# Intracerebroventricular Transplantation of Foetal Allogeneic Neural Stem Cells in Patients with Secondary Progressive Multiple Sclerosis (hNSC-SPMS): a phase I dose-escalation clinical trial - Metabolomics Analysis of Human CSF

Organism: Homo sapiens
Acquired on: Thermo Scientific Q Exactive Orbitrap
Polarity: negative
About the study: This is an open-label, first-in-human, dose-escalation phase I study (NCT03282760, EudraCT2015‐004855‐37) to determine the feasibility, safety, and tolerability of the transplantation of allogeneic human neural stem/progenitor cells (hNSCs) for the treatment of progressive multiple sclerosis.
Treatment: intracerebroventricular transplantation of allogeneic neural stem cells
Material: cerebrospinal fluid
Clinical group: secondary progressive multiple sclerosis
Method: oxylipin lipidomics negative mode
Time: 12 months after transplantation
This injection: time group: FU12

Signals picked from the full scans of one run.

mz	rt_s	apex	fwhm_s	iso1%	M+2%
243.0886	365	2.7e4	19	-	-
112.0754	365	2.6e4	3	-	-
224.0935	365	2.3e4	2	-	-
114.0084	366	2.6e4	24	-	-
220.0723	366	2.5e4	8	-	-
113.0231	366	2.4e4	6	-	-
189.0411	366	2.2e4	9	-	-
198.0415	366	2.6e4	10	-	-
201.0664	366	2.3e4	12	-	-
117.0081	366	2.2e4	4	-	-
193.0725	366	2.1e4	10	-	-
202.0729	367	2.6e4	9	-	-
186.0414	367	2.1e4	10	-	-
161.0585	368	2.6e4	14	-	-
134.0110	369	2.8e4	44	-	-
524.0804	369	2.3e4	5	-	-
233.1292	369	2.1e4	9	-	-
141.0296	369	2.6e4	9	-	-
275.1515	371	2.8e4	19	-	-
213.1240	371	2.5e4	7	-	-
160.0616	371	2.2e4	4	-	-
233.0928	371	2.3e4	6	-	-
145.0586	371	2.2e4	4	-	-
159.0402	371	2.1e4	3	-	-
225.1604	372	2.2e4	7	-	-
258.1248	373	2.2e4	7	-	-
267.1353	373	2.2e4	2	-	-
174.0412	373	2.3e4	14	-	-
115.9194	374	2.8e4	6	-	-
219.0772	374	2.6e4	19	-	-
229.0728	374	2.8e4	16	-	-
150.0741	374	2.3e4	4	-	-
254.1046	374	2.4e4	17	-	-
225.0884	374	2.2e4	4	-	-
108.0078	375	2.2e4	8	-	-
223.0728	375	2.1e4	3	-	-
185.0713	375	2.8e4	25	-	-
209.0827	375	2.5e4	12	-	-
242.0934	375	2.4e4	8	-	-
263.1402	375	2.2e4	5	-	-
